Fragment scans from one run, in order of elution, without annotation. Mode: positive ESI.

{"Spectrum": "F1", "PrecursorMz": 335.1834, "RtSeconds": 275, "mzs": [335.1817, 88.0395, 288.1354, 312.9319, 286.8763, 149.9839, 323.1196, 331.2188, 241.0721, 214.1384, 277.1300, 198.9698, 309.1629, 325.1474, 333.2110, 332.9669, 133.0844, 157.0874, 169.0982, 188.9291, 292.1174, 305.9593], "intensities": [10000, 2098, 2037, 1975, 1914, 1852, 1790, 1790, 1729, 1543, 1543, 1482, 1482, 1482, 1482, 1420, 1357, 1357, 1357, 1296, 1296, 1296]}

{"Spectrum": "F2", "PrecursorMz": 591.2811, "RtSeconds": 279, "mzs": [343.1681, 384.1580, 303.1750, 344.1726, 146.0608, 589.2946, 203.0802, 180.1003, 208.1286, 465.2442, 327.1368, 427.1594, 209.1343, 346.1895, 169.1082, 468.2597, 282.1084, 339.1349, 80.0521, 442.0990, 378.3250, 263.9908], "intensities": [10000, 8958, 5720, 4911, 4450, 4217, 3929, 3699, 3178, 2889, 2831, 2831, 2601, 2601, 2484, 2484, 2370, 2370, 2138, 2081, 1964, 1907]}

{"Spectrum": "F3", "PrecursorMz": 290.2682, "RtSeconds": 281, "mzs": [290.2643, 242.2468, 271.1322, 213.9708, 280.1655, 101.0604, 277.1225, 181.0704, 161.1213, 227.1569, 172.9466, 217.0027, 237.2425, 249.0015, 250.0552, 142.1258, 250.9403, 127.0375, 111.0828, 237.9642, 187.0020, 252.8771], "intensities": [10000, 1703, 1262, 1199, 1010, 915, 915, 820, 789, 789, 757, 726, 694, 694, 694, 662, 662, 631, 568, 536, 505, 505]}

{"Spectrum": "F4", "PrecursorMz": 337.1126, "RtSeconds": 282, "mzs": [333.1063, 276.8492, 124.0722, 224.9675, 313.6588, 316.1430, 165.0320, 303.2846, 294.1262, 233.9296, 274.9471, 145.1050, 324.1398, 295.1528, 228.9094, 235.1721, 301.2201, 264.2695, 320.8938, 329.1916, 122.0557, 285.1789], "intensities": [10000, 9731, 8380, 8380, 8380, 8105, 7836, 7567, 7298, 7029, 7029, 6485, 6485, 5947, 5675, 5675, 5675, 5406, 5406, 5406, 5135, 5135]}

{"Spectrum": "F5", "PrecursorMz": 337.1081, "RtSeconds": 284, "mzs": [337.1058, 335.2205, 237.1044, 111.1147, 228.1096, 97.9878, 137.1354, 172.9522, 239.1663, 312.0493, 315.1175, 313.9655, 333.1640, 310.8872, 335.0449, 335.1810, 162.1376, 326.6829, 204.0912, 301.0030, 314.0578, 114.0092], "intensities": [10000, 298, 277, 229, 222, 201, 194, 180, 180, 173, 173, 166, 166, 159, 159, 159, 152, 152, 145, 145, 139, 132]}

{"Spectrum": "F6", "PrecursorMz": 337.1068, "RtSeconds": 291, "mzs": [337.1052, 335.2231, 168.0187, 252.1641, 265.0038, 225.0250, 252.1242, 215.1012, 297.0970, 241.1166, 298.0296, 297.1526, 201.9904, 271.0268, 335.0231, 254.0896, 333.9311, 222.9330, 304.1585], "intensities": [10000, 928, 392, 345, 345, 309, 309, 285, 285, 273, 273, 250, 238, 238, 214, 202, 202, 190, 190]}

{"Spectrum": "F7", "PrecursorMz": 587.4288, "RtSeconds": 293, "mzs": [305.2089, 306.2130, 302.2003, 443.3115, 302.7040, 443.8143, 213.1145, 307.2133, 444.3140, 170.0955], "intensities": [10000, 1855, 1011, 948, 584, 549, 322, 245, 235, 229]}

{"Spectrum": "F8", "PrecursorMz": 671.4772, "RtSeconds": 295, "mzs": [373.2260, 671.4774, 374.2288, 337.2051, 355.2161, 391.2390, 319.1940, 356.2195, 375.2308, 338.2071], "intensities": [10000, 7886, 2435, 2245, 2224, 670, 617, 426, 392, 307]}

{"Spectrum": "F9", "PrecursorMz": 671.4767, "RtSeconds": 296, "mzs": [373.2256, 671.4761, 337.2041, 355.2142, 374.2292, 391.2392, 319.1940, 356.2178, 338.2126, 375.2295, 243.0910, 273.1342, 396.2447, 377.2130], "intensities": [10000, 4214, 2502, 2369, 1581, 721, 578, 314, 284, 275, 258, 236, 236, 201]}

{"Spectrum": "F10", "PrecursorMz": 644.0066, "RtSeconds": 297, "mzs": [644.0123, 512.4900, 136.0122, 243.1535, 530.7465, 545.1510, 362.9582, 524.8677, 337.2042, 160.9912, 209.0843, 261.0609, 97.0594, 642.3457, 486.2699, 570.9105, 262.0240, 285.2316, 222.0916, 609.5537, 342.3245, 357.0000], "intensities": [10000, 1445, 1235, 1205, 1205, 1205, 1175, 1085, 1054, 1024, 994, 994, 964, 964, 934, 934, 903, 903, 844, 844, 813, 813]}

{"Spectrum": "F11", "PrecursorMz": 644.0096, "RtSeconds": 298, "mzs": [644.0082, 537.3386, 373.2195, 467.3863, 334.0977, 244.0612, 548.0027, 641.3629, 80.0477, 335.1443, 467.2134, 385.3148, 117.0703, 499.9898, 552.2369, 302.9791, 437.1529, 479.0494, 624.9864, 301.0791, 621.9625, 622.5405], "intensities": [10000, 1232, 1204, 1118, 1060, 1003, 974, 974, 945, 945, 888, 859, 802, 802, 802, 774, 774, 774, 774, 745, 745, 745]}

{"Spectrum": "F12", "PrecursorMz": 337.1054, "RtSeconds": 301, "mzs": [337.1053, 265.1333, 224.9457, 243.9914, 168.0055, 335.2220, 309.6819, 211.1754, 250.0590, 107.0905, 223.0200, 265.9095, 255.0164, 313.2084, 295.1405, 281.0937, 320.9998, 80.9454, 182.0485, 279.1273, 310.3076, 300.0157], "intensities": [10000, 1390, 553, 526, 513, 513, 486, 472, 459, 378, 378, 378, 351, 351, 338, 324, 324, 310, 310, 297, 297, 283]}

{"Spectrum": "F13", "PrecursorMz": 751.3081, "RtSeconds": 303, "mzs": [437.1938, 438.2062, 437.1522, 369.1405, 285.0707, 438.1552, 528.9987, 382.2430, 291.1521, 523.0845, 177.0562, 522.2653, 241.0454, 247.1421, 413.1288, 339.3998, 483.0145, 749.1711, 431.4855, 438.1286, 448.6671, 685.2088], "intensities": [10000, 2607, 1294, 943, 776, 721, 703, 684, 629, 629, 610, 610, 591, 591, 536, 518, 518, 518, 499, 499, 499, 499]}

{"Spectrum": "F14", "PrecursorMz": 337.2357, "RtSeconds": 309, "mzs": [337.2332, 319.2220, 236.2456, 258.0486, 83.0868, 189.0026, 316.0298, 180.0881, 303.0980, 205.1217, 319.0613, 235.0905, 273.1459, 252.1103, 174.1259, 230.0283, 323.0356, 117.9971, 212.8174, 335.2126, 274.9889, 140.1419], "intensities": [10000, 410, 295, 259, 223, 223, 223, 208, 208, 201, 201, 180, 180, 173, 165, 165, 165, 158, 158, 158, 151, 144]}

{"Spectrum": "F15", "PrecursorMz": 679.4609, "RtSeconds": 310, "mzs": [679.4577, 667.3845, 492.5757, 450.8243, 244.1550, 411.0084, 662.1183, 371.0242, 585.2971, 97.0651, 315.9376, 415.9158, 449.2498, 529.0983, 659.0339, 184.0737, 445.3549, 551.9627, 638.0752, 256.9816, 330.2069, 394.1940], "intensities": [10000, 293, 285, 271, 255, 248, 240, 225, 225, 218, 210, 210, 210, 210, 210, 203, 195, 195, 195, 188, 188, 188]}

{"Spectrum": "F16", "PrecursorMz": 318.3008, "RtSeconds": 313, "mzs": [318.2962, 263.2343, 316.2815, 281.2608, 169.0452, 220.1512, 241.1981, 242.1612, 271.0513, 275.1600, 183.1206, 257.2587, 298.2855, 299.1867, 190.0329, 282.0056, 297.0172, 200.1179, 149.0567, 266.0168, 270.9351, 299.2670], "intensities": [10000, 2417, 1324, 1192, 1159, 1027, 994, 960, 927, 927, 894, 894, 894, 861, 828, 828, 828, 795, 762, 729, 729, 729]}

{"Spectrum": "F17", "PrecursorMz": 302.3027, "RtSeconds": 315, "mzs": [302.3049, 141.0334, 249.0142, 235.9016, 207.1794, 106.0858, 157.0995, 270.2675, 262.1615, 176.0896, 283.0930, 197.0944, 280.2962, 88.0395, 134.0151, 151.0621, 230.9932, 284.2714, 145.1022, 196.2076], "intensities": [10000, 1077, 923, 892, 800, 769, 769, 769, 739, 707, 707, 646, 646, 615, 615, 615, 585, 585, 554, 554]}

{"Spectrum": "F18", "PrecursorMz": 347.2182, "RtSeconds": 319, "mzs": [347.2175, 153.1527, 131.0162, 283.0686, 264.0463, 327.1238, 285.3037, 240.0563, 307.0585, 117.9992, 315.9829, 123.0761, 217.0279, 224.9450, 183.0027, 197.1299, 277.2095, 103.0393, 252.9689, 275.0261, 322.3962], "intensities": [10000, 1020, 954, 954, 921, 888, 822, 789, 789, 757, 691, 658, 658, 658, 625, 592, 592, 526, 526, 526, 526]}

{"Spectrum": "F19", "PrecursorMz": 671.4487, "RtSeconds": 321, "mzs": [347.2182, 349.2261, 631.1394, 222.1018, 124.0804, 437.1944, 589.4998, 478.0883, 649.2321, 243.1559, 454.1863, 342.1542, 619.8702, 647.9641, 415.2032, 655.3610, 334.3504, 586.0172, 590.8810, 633.9729, 235.0383, 367.1306], "intensities": [10000, 1311, 1279, 1180, 1049, 1049, 1049, 1016, 1016, 918, 918, 885, 885, 885, 853, 853, 820, 820, 820, 820, 787, 787]}

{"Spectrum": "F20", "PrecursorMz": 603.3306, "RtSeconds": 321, "mzs": [188.0903, 518.2899, 299.2555, 342.3071, 584.3220, 170.0797, 122.0586, 300.2702, 566.3089, 500.2771, 585.3063, 341.3067, 165.0953, 548.2936, 337.1040, 220.0304, 439.2139, 152.0719, 206.1067, 470.5273, 566.2656, 431.2420], "intensities": [10000, 7676, 7646, 3386, 3064, 2969, 2742, 2581, 2451, 2323, 2258, 2225, 2064, 1807, 1420, 1322, 1290, 1226, 1161, 1032, 1032, 968]}

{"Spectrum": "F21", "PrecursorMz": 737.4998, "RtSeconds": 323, "mzs": [737.5022, 348.2292, 694.0223, 191.1620, 559.7177, 254.9113, 123.1121, 184.0703, 641.2844, 185.0737, 269.1391, 718.5579, 544.2682, 604.9808, 704.4223, 428.0708, 360.9421, 633.5559, 87.0381, 353.2137, 573.0415, 734.5811], "intensities": [10000, 778, 742, 689, 671, 654, 636, 601, 601, 583, 583, 583, 548, 548, 530, 512, 495, 495, 477, 477, 477, 477]}

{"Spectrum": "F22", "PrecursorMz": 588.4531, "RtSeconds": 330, "mzs": [307.2249, 446.3356, 304.2169, 446.8365, 308.2278, 214.1230, 304.7185, 447.3396, 180.1083, 171.1031], "intensities": [10000, 2069, 1306, 1191, 905, 599, 473, 242, 203, 203]}

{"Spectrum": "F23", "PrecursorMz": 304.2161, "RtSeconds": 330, "mzs": [304.2175, 214.1229, 171.1042, 180.1093, 124.0288, 120.0266, 99.0210, 265.1431, 223.1296, 162.1013, 149.1295, 295.2176, 98.0150, 133.0370, 189.1173, 215.1281, 84.0876, 192.1073, 205.1185, 295.1933, 116.9869, 267.2333], "intensities": [10000, 4048, 1348, 1129, 1074, 950, 596, 545, 525, 390, 330, 330, 322, 318, 314, 310, 286, 286, 270, 266, 255, 223]}

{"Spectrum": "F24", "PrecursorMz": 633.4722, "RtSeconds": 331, "mzs": [349.2355, 307.2235, 350.2389, 308.2257, 215.0914, 313.2684, 459.6520, 348.2217, 349.1462, 521.8909, 402.2277, 309.2299, 622.0152, 191.0508, 349.4205, 454.8939, 589.3189, 306.1993, 197.0892, 346.9112, 433.0878, 291.2075], "intensities": [10000, 9565, 2241, 1370, 352, 322, 315, 300, 256, 256, 249, 234, 234, 227, 227, 227, 227, 220, 212, 212, 212, 205]}

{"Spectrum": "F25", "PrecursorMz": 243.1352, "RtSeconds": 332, "mzs": [243.1358, 222.0496, 221.0522, 77.0046, 149.9790, 149.0137, 210.0602, 176.9819, 117.9997, 227.1417, 177.0018], "intensities": [10000, 1046, 949, 754, 657, 608, 584, 560, 487, 462, 414]}

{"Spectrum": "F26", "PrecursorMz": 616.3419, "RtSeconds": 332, "mzs": [313.2741, 245.9397, 287.9442, 616.3496, 269.9364, 314.2694, 393.9649, 267.9451, 290.9312, 395.9722, 353.9489, 274.9240, 185.9468, 288.9327, 559.0457, 349.9597, 413.9845, 286.0656, 232.9235, 457.9797, 289.9402, 493.9944], "intensities": [10000, 4136, 3193, 2539, 2356, 1910, 1754, 1519, 1466, 1439, 1388, 1283, 1256, 1230, 1204, 1152, 1152, 1125, 1073, 1047, 1021, 995]}

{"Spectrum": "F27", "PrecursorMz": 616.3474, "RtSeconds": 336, "mzs": [616.3550, 313.2775, 393.9717, 188.0938, 540.0102, 243.9434, 247.9323, 269.9342, 598.3320, 285.9532, 413.9728, 532.3044, 286.0660, 246.9167, 220.0428, 227.9316, 331.9541, 477.9875, 518.0089, 289.9473, 558.0250, 245.9327], "intensities": [10000, 5322, 3767, 3748, 3188, 2610, 2568, 2546, 2443, 2340, 2319, 2319, 2236, 1925, 1677, 1490, 1490, 1324, 1324, 1180, 1160, 1118]}

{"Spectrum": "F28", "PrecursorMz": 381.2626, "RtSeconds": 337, "mzs": [381.2596, 139.0075, 379.2795, 265.0916, 177.0694, 321.2411, 228.9833, 322.2312, 335.2031, 318.9951, 136.9327, 171.1190, 137.1316, 192.9763, 197.1258, 355.2314, 163.1452, 358.9519, 369.0097, 369.1977, 193.0489, 225.0169], "intensities": [10000, 1235, 1115, 1085, 1054, 1024, 964, 934, 844, 783, 753, 753, 723, 723, 693, 693, 663, 632, 632, 632, 572, 572]}

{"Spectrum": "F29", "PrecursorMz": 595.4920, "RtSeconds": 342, "mzs": [309.2405, 310.2433, 306.2324, 449.3575, 449.8596, 306.7350, 450.3618, 181.1167], "intensities": [10000, 1992, 1246, 1223, 751, 454, 275, 207]}

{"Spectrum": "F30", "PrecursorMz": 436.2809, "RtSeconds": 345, "mzs": [436.2836, 299.2565, 264.2672, 140.0679, 393.0417, 142.0227, 282.2834, 418.2700, 422.2650, 191.1493, 297.1378, 308.1685, 309.2630, 335.1922, 225.2276, 356.4114, 379.2207, 247.9393, 256.9841, 417.3403, 311.1428, 172.9537], "intensities": [10000, 3413, 2798, 1843, 1809, 1536, 1501, 1433, 1365, 1331, 1160, 1126, 1126, 1126, 1058, 1058, 1024, 990, 990, 990, 922, 887]}

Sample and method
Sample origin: Homo sapiens
Mass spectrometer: impact
Preparation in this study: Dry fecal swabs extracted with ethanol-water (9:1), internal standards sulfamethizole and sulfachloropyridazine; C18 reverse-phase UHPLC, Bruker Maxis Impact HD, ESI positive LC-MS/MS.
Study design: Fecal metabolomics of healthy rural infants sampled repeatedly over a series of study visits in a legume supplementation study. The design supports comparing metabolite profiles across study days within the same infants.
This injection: time: day 24; extract: ethanol-water (9:1); method: C18 reverse phase, ESI positive, Maxis Impact HD; material: feces; clinical group: healthy
Project: Malawi Legume Study
Repository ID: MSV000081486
